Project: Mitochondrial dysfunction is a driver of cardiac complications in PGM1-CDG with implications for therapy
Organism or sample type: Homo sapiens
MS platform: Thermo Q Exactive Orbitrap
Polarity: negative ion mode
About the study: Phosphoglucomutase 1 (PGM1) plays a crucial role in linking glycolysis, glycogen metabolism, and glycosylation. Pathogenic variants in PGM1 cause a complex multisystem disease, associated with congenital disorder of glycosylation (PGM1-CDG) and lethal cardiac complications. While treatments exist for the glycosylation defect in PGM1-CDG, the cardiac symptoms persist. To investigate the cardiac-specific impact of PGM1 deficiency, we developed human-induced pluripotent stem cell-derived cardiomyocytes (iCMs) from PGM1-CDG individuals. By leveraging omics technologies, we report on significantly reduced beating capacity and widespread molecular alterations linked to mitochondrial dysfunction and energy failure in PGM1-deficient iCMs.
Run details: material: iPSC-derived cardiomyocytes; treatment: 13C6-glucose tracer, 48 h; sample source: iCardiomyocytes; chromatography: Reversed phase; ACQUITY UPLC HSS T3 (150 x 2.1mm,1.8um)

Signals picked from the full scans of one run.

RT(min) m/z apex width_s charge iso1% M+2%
8.07 160.893 7.3e5 81 - - -
8.07 335.078 6.8e5 63 - - -
8.07 218.981 6.7e5 59 - - -
8.07 156.001 5.7e5 74 - - -
8.07 130.087 5.1e5 77 - - -
8.07 174.947 4.7e5 82 - - -
8.07 208.950 5.1e6 90 - - -
8.08 155.002 1.1e7 17 - - -
8.08 317.976 7.5e6 74 1 8 -
8.08 299.006 7.6e5 69 - - -
8.08 234.872 5.7e5 55 - - -
8.08 240.968 5.2e5 96 - - -
8.09 96.970 1.1e7 10 - - -
8.09 101.024 2.5e6 103 - - -
8.09 75.009 1.7e6 179 - - -
8.09 238.870 6.4e5 60 - - -
8.09 401.130 5.9e5 67 - - -
8.10 290.953 1.0e6 74 - - -
8.11 223.020 3.1e6 69 - - -
8.11 178.973 2.8e6 62 - - -
8.11 201.071 1.4e6 32 - - -
8.11 162.894 1.1e6 75 - - -
8.11 172.958 1.0e6 67 - - -
8.11 237.975 9.2e5 100 - - -
8.11 445.053 8.7e5 12 1 15 -
8.11 240.122 6.9e5 55 - - -
8.11 280.168 6.8e5 63 - - -
8.11 219.979 6.5e5 58 - - -
8.11 186.885 5.3e5 80 - - -
8.11 260.976 5.1e5 54 - - -
8.12 217.003 4.6e6 87 - - -
8.12 185.043 2.5e6 39 - - -
8.12 218.140 2.3e6 116 1 11 -
8.12 201.026 2.1e6 80 1 13 -
8.12 140.012 1.1e6 84 - - -
8.12 175.963 6.8e5 90 - - -
8.13 115.921 9.7e6 58 - - -
8.13 103.040 7.9e6 58 1 5 -
8.13 121.030 4.4e6 146 - - -
8.13 114.934 1.8e6 98 - - -
8.13 132.924 1.4e6 84 - - -
8.13 118.927 1.1e6 97 - - -
8.14 169.012 1.1e6 36 - - -
8.14 305.023 7.3e5 54 - - -
8.14 159.894 6.7e5 79 - - -
8.14 131.944 5.0e5 80 - - -
8.17 195.051 1.3e6 44 - - -
8.19 89.025 2.2e6 116 - - -
8.19 142.020 1.6e6 77 - - -
8.19 156.991 1.1e6 74 - - -
8.20 117.929 4.2e6 84 - - -
8.20 87.009 3.2e6 50 - - -
8.20 156.895 6.3e5 80 - - -
8.20 152.002 4.7e5 28 - - -
8.21 96.970 1.1e7 14 - - -
8.21 130.944 4.0e6 90 - - -
8.27 187.885 3.6e6 4 - - -
8.27 295.929 7.8e5 18 - - -
8.27 160.999 6.4e5 16 - - -
8.30 293.932 2.4e6 18 1 6 -
8.30 300.139 7.6e5 42 - - -
8.30 292.934 6.8e5 19 - - -
8.31 163.840 5.4e6 4 - - -
8.32 211.929 7.4e6 30 1 4 34
8.34 134.895 9.1e6 5 - - -
8.34 298.142 2.4e6 41 - - -
8.34 184.906 8.4e5 24 - - -
8.34 132.954 8.1e5 27 - - -
8.34 124.895 4.7e5 27 - - -
8.37 130.957 2.1e6 28 - - -
8.37 118.970 1.1e6 27 - - -
8.37 212.928 9.7e5 11 - - -
8.37 113.926 4.9e5 70 - - -
8.42 210.931 5.9e6 35 - - -
8.42 100.934 2.1e6 88 - - -
8.42 94.925 2.0e6 30 - - -
8.42 128.872 1.5e6 26 - - -
8.42 232.088 1.3e6 33 - - -
8.42 130.869 1.0e6 25 - - -
8.42 190.879 5.3e5 30 - - -
8.43 187.885 5.5e6 29 1 2 64
8.43 212.927 1.6e6 34 - - -
8.43 214.924 1.1e6 34 - - -
8.43 191.879 5.7e5 30 - - -
8.44 96.970 1.0e7 2 - - -
8.45 330.132 6.4e5 48 - - -
8.46 92.928 2.5e6 30 - - -
8.46 186.887 2.2e6 17 - - -
8.46 272.155 1.9e6 31 - - -
8.46 274.152 1.3e6 30 1 14 -
8.46 160.861 4.9e5 24 - - -
8.47 119.035 6.0e6 13 - - -
8.47 194.095 1.6e6 41 - - -
8.50 139.043 2.4e6 19 - - -
8.50 234.085 9.3e5 32 - - -
8.50 168.832 7.9e5 26 - - -
8.51 165.837 8.6e6 17 - - -
8.51 188.884 1.2e6 31 - - -
8.51 215.033 4.8e5 37 - - -
8.53 216.093 1.7e6 29 - - -
